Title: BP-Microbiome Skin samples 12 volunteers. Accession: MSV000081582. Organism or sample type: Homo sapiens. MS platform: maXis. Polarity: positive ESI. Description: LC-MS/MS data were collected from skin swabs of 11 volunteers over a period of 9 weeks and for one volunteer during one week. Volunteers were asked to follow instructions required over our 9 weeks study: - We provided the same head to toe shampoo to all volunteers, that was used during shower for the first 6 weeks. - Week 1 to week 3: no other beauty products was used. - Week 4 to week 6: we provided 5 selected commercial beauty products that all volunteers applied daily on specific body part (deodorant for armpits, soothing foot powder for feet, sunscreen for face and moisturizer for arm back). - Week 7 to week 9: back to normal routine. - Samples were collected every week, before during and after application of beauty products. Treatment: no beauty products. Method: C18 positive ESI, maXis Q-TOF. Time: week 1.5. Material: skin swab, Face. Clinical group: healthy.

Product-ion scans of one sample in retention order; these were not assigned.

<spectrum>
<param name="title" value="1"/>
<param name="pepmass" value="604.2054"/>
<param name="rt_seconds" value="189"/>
<Mz>109.0587 113.0918 175.0721 185.0345 192.0799 202.0646 232.0683 235.0945 246.2115 266.1357 300.2885 302.1863 310.0889 323.1483 323.1733 325.0881 333.1232 359.1230 403.1803 418.1066 441.1555 442.1517 492.2319 519.1600 554.1889 600.9626 601.2648 604.2045</Mz>
<rel_int>225 222 264 187 237 284 183 245 233 183 210 190 198 214 260 260 237 288 253 264 225 183 202 253 198 225 295 999</rel_int>
</spectrum>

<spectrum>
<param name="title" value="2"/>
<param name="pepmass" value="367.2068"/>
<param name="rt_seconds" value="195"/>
<Mz>101.0802 125.0939 132.9077 176.0704 180.0762 184.1405 198.9540 219.9002 221.1105 237.0860 245.1489 291.1643 291.2084 309.1933 313.1772 315.1822 321.1109 324.0065 331.2101 347.1906 349.2089 350.1606 351.1359 351.2402 352.2245 365.1380 365.1928 367.2070</Mz>
<rel_int>229 229 217 145 183 179 88 217 191 164 168 195 156 126 172 130 141 133 133 168 187 187 175 133 103 183 557 999</rel_int>
</spectrum>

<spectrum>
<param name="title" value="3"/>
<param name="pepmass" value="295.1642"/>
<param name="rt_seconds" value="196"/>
<Mz>101.0602 121.0396 124.0843 151.0383 157.1233 158.1267 160.0549 161.0625 179.1090 251.0828 252.1076 259.1637 277.1573 277.9059 278.1587 279.0803 280.1707 295.1663</Mz>
<rel_int>592 336 110 246 110 266 331 321 316 135 256 201 452 196 246 216 30 999</rel_int>
</spectrum>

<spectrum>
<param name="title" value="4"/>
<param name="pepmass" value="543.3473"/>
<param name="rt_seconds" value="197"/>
<Mz>164.9279 172.0887 181.0430 185.1278 200.1361 203.1481 228.1340 229.1127 246.1402 248.1490 254.1918 256.1289 283.1800 291.1369 298.2091 305.2104 316.1179 326.1655 329.1111 359.2282 412.2545 413.2383 463.1837 482.3095 519.2139 519.5129 525.3290 543.3450</Mz>
<rel_int>430 447 412 955 999 508 587 447 579 482 394 421 491 403 430 482 631 473 447 639 456 464 421 430 430 447 430 456</rel_int>
</spectrum>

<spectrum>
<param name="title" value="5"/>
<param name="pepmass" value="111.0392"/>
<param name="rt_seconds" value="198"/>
<Mz>88.0204 97.0282 99.0102</Mz>
<rel_int>947 999 930</rel_int>
</spectrum>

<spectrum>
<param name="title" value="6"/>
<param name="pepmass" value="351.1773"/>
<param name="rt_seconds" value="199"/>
<Mz>123.0743 131.0805 151.0407 162.0632 182.9903 186.1014 194.0714 202.1012 208.8748 223.0925 227.0712 266.0739 277.1805 289.0513 293.1724 294.1161 305.1758 306.1629 327.1558 333.1883 334.1870 345.8510 349.2097 349.2979 351.1743</Mz>
<rel_int>388 623 541 611 517 565 764 200 71 364 376 788 658 964 470 611 447 764 494 752 447 223 529 376 999</rel_int>
</spectrum>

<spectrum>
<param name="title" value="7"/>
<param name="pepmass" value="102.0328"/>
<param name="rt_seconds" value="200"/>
<Mz>79.0160 88.0218 97.0270</Mz>
<rel_int>518 999 642</rel_int>
</spectrum>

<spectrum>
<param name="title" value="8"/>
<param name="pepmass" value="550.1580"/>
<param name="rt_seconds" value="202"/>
<Mz>89.0585 131.0440 165.0938 169.0506 181.0483 183.0577 199.0968 199.1445 205.0880 219.0371 233.0776 259.2243 282.0837 289.8798 305.8393 313.0608 320.9396 339.1183 341.1788 365.1870 390.8993 422.1746 424.8789 507.2341 516.2735 534.1479 545.1184 550.1658</Mz>
<rel_int>381 329 296 388 388 283 335 289 394 447 368 335 329 322 427 414 289 329 368 283 289 348 276 296 348 401 329 999</rel_int>
</spectrum>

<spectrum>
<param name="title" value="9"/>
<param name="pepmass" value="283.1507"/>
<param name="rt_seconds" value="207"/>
<Mz>81.0684 111.1173 159.1155 194.1129 207.1343 209.1104 223.0716 227.1549 231.1422 247.1385 249.1458 265.1556 265.1682 265.1767 283.1511</Mz>
<rel_int>286 398 286 349 349 307 161 356 259 280 280 531 321 370 999</rel_int>
</spectrum>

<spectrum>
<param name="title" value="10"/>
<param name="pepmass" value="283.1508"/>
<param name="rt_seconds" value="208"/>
<Mz>95.0489 121.0646 123.1162 125.0005 135.1216 160.9717 161.1256 164.1094 169.1157 181.0752 222.9856 228.1299 230.8856 249.1429 261.0682 263.1345 265.1506 266.0772 268.0981 269.1309 283.1534</Mz>
<rel_int>688 442 246 528 449 500 456 253 326 282 145 297 348 304 463 203 217 304 145 485 999</rel_int>
</spectrum>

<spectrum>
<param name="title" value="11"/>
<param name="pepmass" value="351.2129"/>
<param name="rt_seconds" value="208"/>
<Mz>91.0489 115.0515 124.0444 179.0771 180.9335 183.1086 191.1222 195.1142 199.0773 233.0596 235.1157 244.1165 288.8688 293.1350 295.1534 296.2166 317.1722 318.3665 327.1486 331.2136 333.2210 333.3008 335.3000 340.0673 349.1530 349.2087 349.2347 351.2119</Mz>
<rel_int>81 226 152 211 237 174 137 163 196 204 163 159 22 144 159 252 215 115 130 118 141 174 137 240 170 204 122 999</rel_int>
</spectrum>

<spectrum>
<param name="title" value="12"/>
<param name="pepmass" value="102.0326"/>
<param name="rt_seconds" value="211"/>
<Mz>79.0141 84.9478 88.0241 97.0282 99.8546</Mz>
<rel_int>999 640 781 845 102</rel_int>
</spectrum>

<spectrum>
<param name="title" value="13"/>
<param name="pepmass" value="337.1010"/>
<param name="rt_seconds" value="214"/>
<Mz>101.0621 125.0604 128.0752 131.1009 140.0649 211.1419 219.0193 233.1382 247.1665 249.1677 285.0664 295.0404 301.1396 303.1552 319.1825 319.2961 326.0776 335.4161</Mz>
<rel_int>819 884 917 999 852 835 229 835 770 606 803 950 639 557 884 606 327 442</rel_int>
</spectrum>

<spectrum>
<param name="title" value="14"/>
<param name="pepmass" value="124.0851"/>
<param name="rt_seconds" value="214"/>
<Mz>82.0252 91.0241 100.0323 101.9714 104.9968 106.1038 109.0398 124.0852</Mz>
<rel_int>335 394 394 191 315 270 335 999</rel_int>
</spectrum>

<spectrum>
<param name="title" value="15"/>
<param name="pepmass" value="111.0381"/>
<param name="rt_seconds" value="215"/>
<Mz>87.0030 88.0819 88.1080 88.9328 96.0086 99.0118</Mz>
<rel_int>702 283 135 378 932 999</rel_int>
</spectrum>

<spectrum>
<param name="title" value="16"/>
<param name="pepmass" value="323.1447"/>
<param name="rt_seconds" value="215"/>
<Mz>108.0767 113.0937 123.0786 126.0517 143.8929 153.0900 203.1395 209.0787 237.1194 271.2154 305.1894 306.2009 307.2419 318.8097 323.1422</Mz>
<rel_int>219 44 141 93 41 117 136 100 95 37 63 76 180 149 999</rel_int>
</spectrum>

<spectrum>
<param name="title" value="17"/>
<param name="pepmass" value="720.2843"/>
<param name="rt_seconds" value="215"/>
<Mz>97.0282 137.0556 151.0333 157.0733 163.0712 177.0872 181.0484 199.0605 217.0584 221.1132 223.0596 227.0979 271.1205 323.1417 325.0840 330.1396 331.1503 332.1546 333.2097 343.1014 343.1497 345.1708 397.0389 419.9064 573.9467 659.3338 673.2488 674.2307</Mz>
<rel_int>179 129 133 145 267 313 999 165 158 136 124 136 133 141 189 129 502 143 138 475 279 148 150 136 136 138 225 141</rel_int>
</spectrum>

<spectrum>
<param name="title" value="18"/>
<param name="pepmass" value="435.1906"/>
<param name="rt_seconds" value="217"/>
<Mz>133.0623 165.0938 172.1199 181.0483 191.1064 209.1189 215.0655 225.1279 233.0836 238.0877 250.1100 253.0868 259.1154 265.1374 283.0728 331.6693 333.1336 351.0237 351.1317 357.1323 398.2123 399.2444 400.1572 400.9106 415.0727 417.1798 420.1998 433.2543</Mz>
<rel_int>859 563 999 886 957 591 619 873 788 704 619 675 619 619 648 971 675 563 774 648 591 830 690 886 830 661 760 648</rel_int>
</spectrum>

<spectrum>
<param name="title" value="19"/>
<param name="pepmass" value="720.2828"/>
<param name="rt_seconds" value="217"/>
<Mz>151.0430 165.0963 175.0718 181.0484 182.0533 246.0707 253.0615 265.0953 267.0962 289.1659 307.0782 312.1819 325.0733 325.1701 331.1554 343.1571 345.1302 352.9669 397.2093 403.2106 405.1170 417.9696 435.2637 436.1974 449.1425 458.0932 471.1670 637.2201</Mz>
<rel_int>448 378 433 999 433 440 378 401 338 346 417 385 417 480 503 346 401 370 480 330 354 338 322 338 488 456 385 378</rel_int>
</spectrum>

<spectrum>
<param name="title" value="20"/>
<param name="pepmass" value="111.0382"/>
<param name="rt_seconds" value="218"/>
<Mz>99.0101 100.0275 111.0398</Mz>
<rel_int>999 304 825</rel_int>
</spectrum>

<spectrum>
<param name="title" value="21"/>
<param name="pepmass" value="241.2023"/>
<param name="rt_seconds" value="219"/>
<Mz>84.0797 85.0835 95.0818 111.0775 113.0219 123.1175 124.1218 134.0100 140.1380 165.1219 177.1667 182.1092 183.1328 185.0776 200.1670 200.2036 212.7918 215.0190 223.1221 223.1696 241.2030</Mz>
<rel_int>108 95 106 92 83 145 122 74 93 70 38 95 70 113 86 122 135 65 74 108 999</rel_int>
</spectrum>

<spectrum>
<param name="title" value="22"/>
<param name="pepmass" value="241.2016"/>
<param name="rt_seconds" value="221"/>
<Mz>124.1196 146.1073 200.0573 201.0145 225.1161 229.0736 231.1181 241.2018</Mz>
<rel_int>360 322 274 295 285 231 247 999</rel_int>
</spectrum>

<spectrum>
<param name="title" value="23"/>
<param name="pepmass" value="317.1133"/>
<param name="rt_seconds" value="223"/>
<Mz>75.0434 87.0458 107.0524 121.0995 132.0245 143.0833 165.0888 185.0398 189.1256 207.8246 210.1525 219.0990 231.0215 237.0339 251.1048 255.1215 259.1701 260.0862 263.1925 264.2029 267.0412 267.0997 275.3433 279.1965 282.1440 299.1629 301.1951 315.2561</Mz>
<rel_int>869 717 793 619 662 510 576 739 565 250 304 695 304 608 771 423 554 326 402 565 999 478 304 434 565 434 782 640</rel_int>
</spectrum>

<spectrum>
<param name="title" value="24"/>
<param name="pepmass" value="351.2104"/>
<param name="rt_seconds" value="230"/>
<Mz>110.0699 124.0798 136.1102 159.0705 169.0381 177.0900 183.0764 184.1296 187.1089 206.8914 216.9415 220.1331 227.2120 289.1392 290.8895 291.1744 306.9810 315.1150 315.1750 320.0785 333.1992 335.1944 349.0230 349.1996 351.2118</Mz>
<rel_int>173 178 283 224 255 187 274 246 246 255 132 196 91 164 160 182 205 214 192 338 347 251 201 265 999</rel_int>
</spectrum>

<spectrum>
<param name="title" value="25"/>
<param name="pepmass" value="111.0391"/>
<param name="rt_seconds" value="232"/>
<Mz>79.0195 88.0214 101.1301 105.0132</Mz>
<rel_int>999 812 512 699</rel_int>
</spectrum>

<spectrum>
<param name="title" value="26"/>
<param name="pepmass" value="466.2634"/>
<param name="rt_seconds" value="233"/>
<Mz>127.0918 152.0245 167.0771 175.1115 189.1130 216.1165 225.0715 228.1314 243.1297 245.1448 251.1016 267.1841 272.1364 279.1633 281.1398 287.1617 305.1516 307.1203 321.1749 365.1531 383.2260 411.1930 415.2270 429.2298 431.2270 434.8536 447.2658 449.2398</Mz>
<rel_int>863 556 601 999 556 863 624 636 534 647 431 488 659 488 715 693 534 545 465 454 590 522 636 772 999 670 454 568</rel_int>
</spectrum>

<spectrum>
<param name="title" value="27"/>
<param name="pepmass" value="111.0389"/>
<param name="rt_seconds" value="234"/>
<Mz>79.0185 87.0031 88.0222 96.0115 106.0137 111.0377</Mz>
<rel_int>422 999 375 490 429 483</rel_int>
</spectrum>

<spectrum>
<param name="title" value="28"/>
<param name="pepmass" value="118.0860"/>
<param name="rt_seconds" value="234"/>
<Mz>116.0794 118.0866</Mz>
<rel_int>96 999</rel_int>
</spectrum>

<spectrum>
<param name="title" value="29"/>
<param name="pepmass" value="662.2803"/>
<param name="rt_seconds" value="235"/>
<Mz>95.0838 181.0431 203.0944 209.0802 210.0833 210.1871 263.9800 271.0847 285.8997 315.9943 317.0989 318.7852 330.1002 334.0598 343.1096 358.1314 361.1639 384.2463 401.1617 453.2559 465.2055 475.1285 592.3624 602.2398 605.1999 608.1133 609.3199 659.4059</Mz>
<rel_int>458 532 596 999 559 541 458 403 412 559 431 394 495 458 596 412 412 522 486 477 422 559 440 495 687 403 495 541</rel_int>
</spectrum>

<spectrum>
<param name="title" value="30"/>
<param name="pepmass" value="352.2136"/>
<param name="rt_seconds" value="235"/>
<Mz>155.0965 179.0904 196.9596 197.1270 205.1251 210.9458 253.0617 265.0017 265.9637 278.1710 280.1573 282.8858 287.0539 290.9573 291.1506 295.0886 318.2033 324.0743 328.8733 333.2065 346.1728</Mz>
<rel_int>666 742 91 984 590 590 742 711 575 757 984 484 439 605 605 924 984 999 197 711 681</rel_int>
</spectrum>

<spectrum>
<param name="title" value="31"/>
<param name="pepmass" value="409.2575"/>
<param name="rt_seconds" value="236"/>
<Mz>89.8822 127.0739 140.0698 183.1006 209.1508 217.0791 237.1074 245.1674 251.1192 268.9287 288.8350 291.1167 291.1845 295.1466 297.1754 303.0126 349.2050 357.7039 373.2434 380.6811 391.2376 392.2528 393.2535 394.2082 400.2067 407.2017 407.2368 409.2553</Mz>
<rel_int>445 401 321 321 474 321 175 554 474 416 182 416 321 146 292 416 408 474 314 379 241 241 430 255 306 350 999 219</rel_int>
</spectrum>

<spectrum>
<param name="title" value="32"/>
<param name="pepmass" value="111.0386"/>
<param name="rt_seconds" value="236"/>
<Mz>79.0178 87.0006 88.0230 97.0302 99.0131 100.0336 100.1271 101.8632 106.0302</Mz>
<rel_int>999 493 992 851 823 452 263 175 452</rel_int>
</spectrum>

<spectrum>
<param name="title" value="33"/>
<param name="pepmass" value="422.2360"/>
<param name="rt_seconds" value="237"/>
<Mz>91.0185 95.0877 99.0399 105.0499 125.0561 157.0854 161.0979 168.0832 171.0992 171.1304 185.1210 189.1103 192.0744 213.1117 217.1436 219.0990 231.1194 245.1395 246.1428 253.1598 273.7656 293.0840 307.1447 329.0717 331.1051 353.1802 369.1911 387.1997</Mz>
<rel_int>603 621 477 585 477 531 558 414 495 531 504 558 405 567 387 549 990 513 459 459 531 378 414 459 423 423 468 999</rel_int>
</spectrum>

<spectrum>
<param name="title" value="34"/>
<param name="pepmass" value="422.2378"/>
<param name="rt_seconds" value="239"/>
<Mz>107.0850 115.0707 137.0977 166.0558 195.0920 209.0732 213.1111 217.1373 227.1311 231.1243 238.8463 238.9108 243.1205 243.1453 245.1115 251.1206 275.1323 276.9357 302.1240 306.2152 309.1758 355.0282 360.1106 376.2221 385.2251 387.2015 388.2034 405.1974</Mz>
<rel_int>593 423 474 381 406 372 474 635 381 906 347 381 398 517 449 423 491 347 508 533 356 466 474 406 381 999 381 364</rel_int>
</spectrum>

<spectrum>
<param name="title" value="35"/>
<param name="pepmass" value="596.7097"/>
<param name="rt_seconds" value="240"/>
<Mz>126.0965 133.1026 153.0533 181.0538 195.0670 225.1133 253.1598 263.0829 267.0607 329.0211 337.1190 339.1222 371.2106 380.1151 386.0527 393.2232 418.9949 419.2513 437.2407 447.2701 452.7059 480.4822 509.2110 520.2747 578.3470 590.8635 593.2095 595.1915</Mz>
<rel_int>756 999 580 743 675 877 945 580 837 648 675 635 729 661 567 797 823 607 567 702 783 635 769 810 972 594 648 580</rel_int>
</spectrum>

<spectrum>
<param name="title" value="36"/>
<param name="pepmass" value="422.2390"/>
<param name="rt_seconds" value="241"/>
<Mz>135.0800 139.0740 143.0696 151.0798 170.0866 171.0992 182.8478 199.0941 200.0996 227.1280 228.1449 231.1020 245.1364 273.0358 298.9120 319.0550 363.2069 369.9821 385.2237 385.2563 386.2207 387.1946 387.2958 388.2030 388.2628 389.2237 391.6625 403.2549</Mz>
<rel_int>221 371 588 285 316 217 217 285 285 574 271 221 221 240 226 217 353 226 393 312 240 999 226 479 267 258 307 330</rel_int>
</spectrum>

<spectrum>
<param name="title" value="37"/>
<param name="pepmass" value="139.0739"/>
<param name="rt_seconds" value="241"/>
<Mz>80.9503 84.9594 95.0489 102.9708 120.9902 121.1236</Mz>
<rel_int>409 999 545 354 100 182</rel_int>
</spectrum>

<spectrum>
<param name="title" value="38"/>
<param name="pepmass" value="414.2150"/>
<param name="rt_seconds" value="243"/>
<Mz>95.0819 123.0765 135.0431 153.0853 167.0770 169.1209 189.1076 191.0811 191.1140 193.1200 217.0763 221.1313 232.1743 235.1859 244.1135 249.0896 264.1675 319.1510 331.2318 335.1873 353.1541 353.1953 365.2444 367.0894 379.2552 380.2392 396.9048 414.2123</Mz>
<rel_int>597 478 586 500 532 695 662 706 597 565 608 456 532 630 478 521 597 500 456 543 500 510 467 521 803 489 445 999</rel_int>
</spectrum>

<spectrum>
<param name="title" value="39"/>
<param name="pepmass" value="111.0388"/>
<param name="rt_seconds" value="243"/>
<Mz>79.0195 88.0204 88.0371 97.0243</Mz>
<rel_int>230 999 215 830</rel_int>
</spectrum>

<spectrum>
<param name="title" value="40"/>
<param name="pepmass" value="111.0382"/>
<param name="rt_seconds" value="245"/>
<Mz>79.0195 87.0043 87.9887 88.0223 97.0283 99.0123 100.0415</Mz>
<rel_int>596 983 116 821 341 999 194</rel_int>
</spectrum>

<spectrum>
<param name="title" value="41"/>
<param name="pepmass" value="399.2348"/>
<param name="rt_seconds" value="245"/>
<Mz>95.0489 108.9984 144.9442 175.1141 188.0646 197.1159 198.0912 223.0984 256.0718 287.1414 293.1180 300.0163 306.0969 320.6585 322.0733 341.1901 345.1711 351.1134 355.2042 363.2486 365.2291 366.1795 377.0940 384.1800 397.1938 399.2299</Mz>
<rel_int>160 230 65 210 215 265 230 275 180 195 165 265 155 225 275 385 130 255 200 205 175 265 190 155 210 999</rel_int>
</spectrum>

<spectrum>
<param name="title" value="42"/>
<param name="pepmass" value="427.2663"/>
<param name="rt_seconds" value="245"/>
<Mz>107.0829 119.0475 131.0828 173.1387 189.1595 197.1326 207.0973 227.0532 246.8075 285.0298 285.1876 289.1290 293.2103 327.1594 355.1143 360.2464 369.2220 385.1431 388.9054 389.1760 393.2575 407.2409 410.1788 413.2687 424.0969 425.1907 425.2563 427.2653</Mz>
<rel_int>197 205 253 160 169 233 205 197 209 173 189 229 160 213 173 180 189 173 177 160 185 177 197 185 213 317 177 999</rel_int>
</spectrum>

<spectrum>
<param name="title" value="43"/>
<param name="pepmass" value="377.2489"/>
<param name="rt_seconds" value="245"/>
<Mz>107.0850 109.0648 125.1005 140.0745 140.1451 155.1014 158.0817 183.9732 193.1476 217.1380 218.1466 220.9331 223.1994 229.2211 250.0820 275.2576 277.1441 279.1101 313.1960 325.2242 330.1688 341.2341 341.3076 342.2190 343.1943 358.2494 359.1982 359.2442</Mz>
<rel_int>487 333 390 552 455 349 479 300 390 512 333 398 414 341 300 593 447 284 422 357 325 284 439 520 479 325 439 999</rel_int>
</spectrum>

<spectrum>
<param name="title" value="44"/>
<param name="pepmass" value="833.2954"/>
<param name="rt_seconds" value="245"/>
<Mz>131.0851 151.1336 168.0600 177.0292 205.0511 207.0687 208.0740 233.1263 264.9726 279.1002 337.0350 356.0815 359.1379 402.0900 409.1246 411.1295 437.2614 502.7448 579.2126 598.0320 606.9520 607.9810 622.1307 708.2285 722.2430 830.6229 831.2835 833.2987</Mz>
<rel_int>424 769 451 548 371 362 380 380 513 433 407 486 566 362 380 371 389 460 362 469 380 380 566 628 380 389 999 813</rel_int>
</spectrum>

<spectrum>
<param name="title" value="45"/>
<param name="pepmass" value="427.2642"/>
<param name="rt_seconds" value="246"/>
<Mz>83.0494 91.0508 118.0843 143.1048 153.0927 156.0711 165.0915 189.0857 203.1370 220.9303 222.1435 228.1330 240.1200 273.1115 275.1885 285.1441 299.1597 303.1339 325.0810 367.1047 371.6782 377.2344 378.2571 383.0355 392.2491 399.1696 425.1622 425.2401</Mz>
<rel_int>821 806 677 870 966 983 693 983 999 725 661 773 951 693 612 741 886 854 886 741 806 918 612 628 757 580 838 725</rel_int>
</spectrum>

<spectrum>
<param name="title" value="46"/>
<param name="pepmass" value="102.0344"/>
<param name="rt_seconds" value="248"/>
<Mz>79.0195 88.0213 97.0302 99.5321</Mz>
<rel_int>508 999 594 542</rel_int>
</spectrum>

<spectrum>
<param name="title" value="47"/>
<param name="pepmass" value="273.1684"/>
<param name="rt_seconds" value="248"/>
<Mz>149.0997 157.0436 181.1207 189.1102 201.1245 205.0710 222.1552 248.0865 257.1354 257.2438 273.1704</Mz>
<rel_int>453 429 492 367 187 406 398 406 414 343 999</rel_int>
</spectrum>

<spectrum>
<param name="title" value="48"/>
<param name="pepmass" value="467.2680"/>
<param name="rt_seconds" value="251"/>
<Mz>117.0582 139.0506 140.0652 158.1242 159.1182 167.0667 173.1519 219.1020 231.1969 240.1631 247.0888 247.1481 251.1238 253.1377 267.1648 276.1523 286.1856 293.1317 301.0572 308.1944 313.0189 317.1476 336.2545 348.1175 365.1912 370.7589 433.2592 467.2704</Mz>
<rel_int>216 244 319 235 267 258 230 220 277 319 206 235 202 178 263 286 263 220 174 249 178 211 295 192 206 197 244 999</rel_int>
</spectrum>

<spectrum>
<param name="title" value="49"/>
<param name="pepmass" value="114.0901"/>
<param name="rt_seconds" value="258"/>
<Mz>83.0384 96.0807 97.0614 114.0910</Mz>
<rel_int>101 333 245 999</rel_int>
</spectrum>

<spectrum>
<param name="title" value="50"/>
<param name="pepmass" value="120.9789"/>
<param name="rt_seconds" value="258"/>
<Mz>79.0212 84.9578 88.0240 97.0262 102.0337 102.9696 111.0418 119.0257</Mz>
<rel_int>999 635 752 799 835 729 705 635</rel_int>
</spectrum>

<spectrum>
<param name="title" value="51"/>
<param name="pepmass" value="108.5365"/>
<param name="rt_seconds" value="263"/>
<Mz>97.5144 98.0137 98.5113 99.0457 99.5112 108.5360</Mz>
<rel_int>369 351 999 160 71 351</rel_int>
</spectrum>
